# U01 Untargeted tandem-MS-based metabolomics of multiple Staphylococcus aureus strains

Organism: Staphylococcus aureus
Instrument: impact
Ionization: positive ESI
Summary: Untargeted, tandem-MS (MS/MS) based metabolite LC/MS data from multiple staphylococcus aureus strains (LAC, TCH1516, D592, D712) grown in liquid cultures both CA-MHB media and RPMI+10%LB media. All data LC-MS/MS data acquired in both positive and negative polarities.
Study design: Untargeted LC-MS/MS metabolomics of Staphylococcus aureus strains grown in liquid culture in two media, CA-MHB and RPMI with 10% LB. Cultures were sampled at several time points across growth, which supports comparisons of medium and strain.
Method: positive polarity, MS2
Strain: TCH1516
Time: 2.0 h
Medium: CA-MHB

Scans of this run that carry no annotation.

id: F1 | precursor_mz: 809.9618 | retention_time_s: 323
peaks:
200.1400[8]
263.1393[38]
264.1428[6]
308.1969[5]
360.1917[100]
361.1953[19]
362.1964[4]
638.3530[7]

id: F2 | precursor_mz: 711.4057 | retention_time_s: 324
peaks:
199.1076[42]
227.1027[54]
229.1182[27]
298.1768[27]
342.1821[20]
344.1814[100]
397.2446[37]
455.2641[19]
496.3127[31]
583.3255[39]

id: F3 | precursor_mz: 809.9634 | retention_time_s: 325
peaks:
200.1396[7]
228.1352[4]
263.1394[41]
264.1416[6]
360.1924[100]
361.1945[24]
638.3510[6]

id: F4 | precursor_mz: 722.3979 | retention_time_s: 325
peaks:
197.1272[20]
199.1082[44]
227.1038[38]
229.1178[21]
229.1544[20]
298.1752[37]
344.1828[100]
397.2434[34]
496.3141[24]
583.3224[30]

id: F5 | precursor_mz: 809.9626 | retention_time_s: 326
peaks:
200.1399[5]
228.1346[4]
229.1525[6]
244.1299[5]
263.1389[41]
264.1416[5]
360.1921[100]
361.1953[26]
409.2460[5]
638.3513[9]

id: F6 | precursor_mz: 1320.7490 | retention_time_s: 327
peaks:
296.1946[13]
395.2711[9]
583.3239[22]
849.5167[12]
926.4950[55]
927.5009[35]
928.5002[9]
977.5814[25]
978.5776[12]
1320.7462[100]

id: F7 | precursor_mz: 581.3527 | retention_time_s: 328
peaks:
110.0706[25]
136.0757[45]
183.1484[16]
211.1460[17]
217.1339[18]
229.1552[100]
235.1450[32]
245.1244[15]
263.1384[18]
348.2051[27]

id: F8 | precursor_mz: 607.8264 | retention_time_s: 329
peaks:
155.0826[39]
183.1483[37]
213.0863[59]
217.1391[32]
235.1405[32]
252.1363[31]
337.2239[98]
344.1821[100]
365.2161[37]
399.2037[32]

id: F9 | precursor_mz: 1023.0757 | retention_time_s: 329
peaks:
263.1397[19]
340.1626[6]
360.1924[100]
361.1947[21]
453.2466[7]
459.2589[5]
635.3534[5]
638.3486[4]
653.3633[12]
654.3669[4]

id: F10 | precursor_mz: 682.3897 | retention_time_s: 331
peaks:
169.1341[28]
173.1282[21]
197.1294[21]
226.1185[30]
229.1510[20]
230.1135[20]
263.1380[96]
340.1633[33]
360.1919[100]
453.2446[38]

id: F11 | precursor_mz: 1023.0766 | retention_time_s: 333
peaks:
263.1383[17]
340.1640[4]
360.1920[100]
361.1942[19]
453.2477[5]
653.3622[14]
654.3575[6]

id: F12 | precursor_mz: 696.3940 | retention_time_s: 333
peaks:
200.1395[48]
228.1345[10]
245.1139[100]
246.1182[12]
342.1815[19]
455.2635[18]
472.2897[11]
583.3246[33]
584.3233[13]
638.3495[16]

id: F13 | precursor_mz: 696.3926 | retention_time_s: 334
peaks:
200.1390[53]
228.1349[11]
245.1135[100]
246.1175[15]
342.1818[21]
455.2644[20]
472.2923[10]
583.3250[31]
584.3295[13]
638.3501[19]

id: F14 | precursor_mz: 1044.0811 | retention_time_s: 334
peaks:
245.1136[100]
246.1170[12]
342.1806[7]
455.2658[10]
583.3244[34]
584.3262[12]
827.4278[43]
828.4323[18]
865.4745[6]
1032.6035[8]

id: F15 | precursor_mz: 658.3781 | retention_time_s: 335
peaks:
120.0809[9]
195.1104[10]
217.1323[8]
245.1135[100]
246.1196[8]
342.1827[17]
455.2654[14]
472.2888[12]
583.3230[26]
584.3313[10]

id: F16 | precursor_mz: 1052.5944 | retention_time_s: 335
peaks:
245.1135[100]
246.1162[11]
342.1822[7]
583.3234[28]
584.3249[9]
827.4266[44]
828.4298[20]
941.0094[17]
941.5095[14]
942.0143[7]

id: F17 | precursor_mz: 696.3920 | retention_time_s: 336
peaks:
200.1392[51]
228.1339[11]
245.1141[100]
246.1173[12]
342.1808[21]
427.2724[12]
455.2646[20]
583.3218[31]
584.3261[11]
638.3488[17]

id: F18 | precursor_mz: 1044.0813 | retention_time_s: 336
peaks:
245.1130[100]
246.1169[11]
342.1811[8]
455.2649[8]
583.3226[32]
584.3256[11]
638.3486[6]
827.4269[40]
828.4306[18]
1032.6027[8]

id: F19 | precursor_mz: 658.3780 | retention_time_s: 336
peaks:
120.0802[12]
183.1493[15]
195.1128[12]
211.1458[19]
217.1332[18]
245.1148[100]
342.1833[25]
455.2622[16]
583.3212[37]
584.3268[11]

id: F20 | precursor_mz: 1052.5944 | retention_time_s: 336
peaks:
245.1130[100]
246.1176[12]
373.1739[7]
455.2650[7]
583.3215[27]
584.3322[8]
827.4285[39]
828.4326[20]
941.0068[15]
941.5088[13]

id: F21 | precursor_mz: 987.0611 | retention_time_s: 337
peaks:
245.1133[100]
246.1153[13]
342.1829[9]
373.1721[6]
455.2653[12]
583.3224[32]
584.3248[11]
751.4357[7]
827.4291[26]
828.4365[13]

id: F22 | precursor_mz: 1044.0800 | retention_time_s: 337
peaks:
245.1129[100]
246.1162[12]
342.1813[10]
373.1730[6]
455.2658[8]
583.3237[33]
584.3293[12]
827.4263[37]
828.4291[20]
1032.6046[7]

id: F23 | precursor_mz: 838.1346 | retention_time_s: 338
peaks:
245.1133[100]
340.1634[15]
342.1819[14]
453.2456[14]
583.3231[33]
584.3248[14]
653.3622[17]
821.4178[37]
822.4200[15]
827.4276[17]

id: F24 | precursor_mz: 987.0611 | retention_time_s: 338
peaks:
245.1131[100]
246.1164[9]
342.1780[9]
355.1620[8]
373.1747[8]
455.2620[10]
583.3245[37]
584.3282[13]
827.4257[26]
828.4301[13]

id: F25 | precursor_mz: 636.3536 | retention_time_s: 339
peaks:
183.1499[53]
199.1094[53]
211.1468[31]
217.1336[34]
219.1511[45]
227.1022[61]
245.1227[60]
247.1425[54]
344.1809[100]
583.3217[36]

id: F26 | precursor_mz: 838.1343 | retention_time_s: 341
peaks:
245.1132[100]
340.1610[15]
342.1823[13]
453.2445[14]
455.2660[15]
583.3248[35]
584.3277[14]
653.3622[16]
821.4178[27]
827.4288[13]

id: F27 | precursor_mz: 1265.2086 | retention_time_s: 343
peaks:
245.1139[100]
453.2493[17]
583.3255[55]
584.3340[25]
653.3611[53]
654.3538[25]
827.4340[66]
828.4297[48]
926.4988[25]
1032.6073[16]

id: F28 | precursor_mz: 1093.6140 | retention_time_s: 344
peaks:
199.1069[8]
227.1016[27]
344.1812[100]
345.1840[16]
454.2300[9]
472.2387[10]
583.3228[31]
584.3290[12]
926.4958[49]
927.4994[30]

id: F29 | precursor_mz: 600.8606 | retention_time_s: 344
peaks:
110.0707[15]
120.0803[23]
155.0810[41]
217.1338[16]
229.1545[100]
230.1585[24]
302.1483[16]
383.2249[21]
392.2313[17]
461.2903[26]

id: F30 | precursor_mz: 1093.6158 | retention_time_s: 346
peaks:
227.1028[19]
344.1817[100]
345.1843[17]
472.2393[8]
583.3243[25]
584.3257[8]
926.4938[47]
927.4958[25]
928.5012[8]
1032.6035[8]

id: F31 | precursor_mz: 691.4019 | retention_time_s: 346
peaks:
183.1480[35]
199.1084[55]
211.1432[30]
227.1021[57]
245.1281[32]
342.1835[64]
344.1820[100]
455.2660[58]
583.3222[96]
584.3256[37]

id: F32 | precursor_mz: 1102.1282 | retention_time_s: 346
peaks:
227.1025[18]
344.1816[100]
345.1853[15]
472.2400[9]
583.3235[20]
584.3271[7]
926.4961[40]
927.4999[23]
990.5397[15]
991.0439[14]

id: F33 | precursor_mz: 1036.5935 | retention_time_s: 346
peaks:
227.1030[20]
229.1178[6]
342.1807[10]
344.1812[100]
345.1848[18]
472.2397[6]
583.3233[25]
584.3245[10]
926.4937[27]
927.4975[15]

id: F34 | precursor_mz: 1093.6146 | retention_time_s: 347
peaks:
227.1027[20]
344.1816[100]
345.1846[16]
472.2401[8]
583.3232[27]
584.3296[8]
926.4946[43]
927.4985[23]
928.4983[8]
1032.6025[8]

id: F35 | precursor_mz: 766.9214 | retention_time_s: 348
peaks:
169.1333[39]
227.1022[36]
310.1402[35]
344.1819[87]
381.2135[50]
409.2091[100]
455.2649[26]
508.2756[83]
583.3234[76]
584.3250[27]

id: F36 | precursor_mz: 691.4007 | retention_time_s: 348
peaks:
199.1085[60]
227.1027[79]
229.1195[30]
245.1266[44]
342.1794[58]
344.1812[93]
455.2630[53]
472.2915[28]
583.3252[100]
584.3275[39]

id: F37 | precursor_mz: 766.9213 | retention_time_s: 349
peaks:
169.1331[45]
227.1026[44]
310.1398[40]
344.1827[89]
381.2148[58]
409.2097[100]
455.2647[31]
508.2768[75]
583.3243[76]
584.3261[31]

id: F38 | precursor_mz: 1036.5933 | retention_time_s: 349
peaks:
227.1032[21]
229.1197[7]
344.1817[100]
345.1851[14]
455.2647[8]
583.3247[25]
584.3268[10]
751.4349[7]
926.4959[29]
927.4984[15]

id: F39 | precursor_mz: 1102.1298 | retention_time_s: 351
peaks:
227.1035[25]
245.1137[13]
344.1815[100]
345.1850[17]
583.3242[30]
926.4942[39]
927.4958[23]
991.0364[15]
1083.5522[14]
1084.5518[11]

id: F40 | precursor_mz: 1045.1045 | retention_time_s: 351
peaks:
227.1023[22]
344.1821[100]
345.1823[17]
455.2662[8]
472.2426[6]
583.3236[21]
584.3273[7]
638.3482[7]
926.4948[25]
927.4987[11]

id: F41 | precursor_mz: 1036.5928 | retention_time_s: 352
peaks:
227.1015[26]
342.1816[7]
344.1814[100]
345.1841[19]
455.2649[8]
583.3240[31]
584.3251[13]
751.4362[8]
926.4944[25]
927.4968[13]

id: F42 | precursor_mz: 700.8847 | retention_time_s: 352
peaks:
127.0889[18]
155.0801[29]
183.1479[31]
211.1442[26]
229.1546[100]
245.1239[24]
286.1760[19]
383.2267[57]
399.2018[18]
583.3431[19]

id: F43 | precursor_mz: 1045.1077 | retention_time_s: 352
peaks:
227.1039[16]
229.1552[9]
245.1163[13]
344.1818[100]
345.1870[21]
455.2632[8]
583.3240[22]
584.3267[11]
926.4985[26]
927.4976[18]

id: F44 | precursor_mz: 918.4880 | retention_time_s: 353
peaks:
227.1007[38]
229.1544[39]
244.1315[24]
245.1172[48]
326.1723[23]
344.1837[100]
345.1854[24]
383.2262[19]
583.3225[55]
584.3266[26]

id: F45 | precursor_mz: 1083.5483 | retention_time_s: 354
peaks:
337.2251[8]
365.2200[12]
475.2201[5]
609.3408[10]
676.3630[6]
719.3427[8]
839.4283[4]
1055.5504[9]
1056.5520[6]
1083.5453[100]

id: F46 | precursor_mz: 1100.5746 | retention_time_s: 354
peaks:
337.2209[5]
344.1829[13]
365.2194[7]
583.3259[4]
719.3354[5]
1083.5449[100]
1084.5490[56]
1085.5515[21]

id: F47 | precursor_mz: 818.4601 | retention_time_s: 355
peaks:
199.1056[35]
211.1433[18]
227.1028[65]
229.1546[55]
245.1194[21]
342.1820[24]
344.1798[100]
583.3236[39]
584.3252[19]
710.4271[44]

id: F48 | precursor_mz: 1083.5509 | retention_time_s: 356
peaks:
227.1011[23]
344.1821[100]
365.2190[17]
583.3226[37]
638.3472[25]
926.4995[49]
927.4971[27]
1032.6011[28]
1033.6069[17]
1083.5457[100]

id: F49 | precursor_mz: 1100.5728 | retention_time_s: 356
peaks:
344.1819[18]
365.2172[10]
583.3249[6]
609.3403[8]
719.3372[5]
839.4235[6]
1055.5548[5]
1083.5454[100]
1084.5490[61]
1085.5513[16]

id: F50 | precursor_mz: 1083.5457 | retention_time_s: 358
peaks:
337.2266[14]
344.1818[39]
365.2170[20]
577.2988[12]
583.3229[14]
609.3367[15]
719.3391[13]
1032.6138[11]
1055.5516[11]
1083.5461[100]

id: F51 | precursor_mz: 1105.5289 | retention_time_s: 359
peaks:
211.1429[5]
229.1544[9]
344.1853[9]
345.1866[6]
383.2238[8]
926.4927[7]
1084.5413[11]
1085.5413[8]
1102.6085[5]
1105.5295[100]

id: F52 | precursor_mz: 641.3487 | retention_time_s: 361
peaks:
199.1066[61]
227.1006[44]
229.1331[42]
229.1571[52]
245.1225[41]
342.1828[83]
344.1828[100]
455.2592[41]
531.2816[52]
584.3204[45]

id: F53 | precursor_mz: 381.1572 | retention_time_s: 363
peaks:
105.0330[100]
155.1233[10]
167.0609[14]
185.0701[10]
224.0815[14]
231.1248[31]
232.1227[11]
266.1267[21]
298.1322[12]
381.1547[26]

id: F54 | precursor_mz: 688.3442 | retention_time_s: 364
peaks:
183.1502[41]
211.1433[17]
229.1564[21]
326.2101[30]
335.1503[100]
336.1566[23]
355.2463[36]
363.1443[62]
364.1416[23]
460.2042[12]

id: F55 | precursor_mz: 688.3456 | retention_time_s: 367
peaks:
183.1486[69]
211.1448[59]
250.0604[14]
268.0721[17]
326.2084[20]
335.1510[100]
336.1530[21]
363.1448[50]
364.1479[14]
460.1980[15]

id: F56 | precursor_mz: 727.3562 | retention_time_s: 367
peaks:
183.1482[38]
211.1423[50]
266.1315[16]
312.1339[24]
326.2093[24]
374.1619[100]
375.1648[23]
402.1560[57]
403.1583[16]
437.1954[46]

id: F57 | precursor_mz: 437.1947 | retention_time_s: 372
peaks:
91.0555[3]
120.0710[3]
155.0450[3]
204.1311[2]
207.1370[2]
245.1975[3]
260.1004[3]
303.1208[18]
392.2565[3]
437.1968[100]

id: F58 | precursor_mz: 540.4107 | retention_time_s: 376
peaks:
162.9534[7]
163.0029[5]
202.0278[7]
207.1014[6]
281.2937[24]
282.2816[100]
283.2816[26]
299.3071[17]
304.1394[5]
479.2478[5]

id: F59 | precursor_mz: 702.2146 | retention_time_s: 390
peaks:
223.0642[40]
281.0505[35]
299.0639[37]
341.0164[32]
355.0712[100]
356.0694[34]
357.0705[21]
359.0302[41]
371.1017[27]
429.0884[27]

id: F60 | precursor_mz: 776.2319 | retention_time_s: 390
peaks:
223.0623[36]
281.0491[20]
285.0102[23]
299.0646[31]
341.0205[28]
355.0697[100]
356.0692[32]
357.0725[22]
359.0285[31]
371.1047[30]
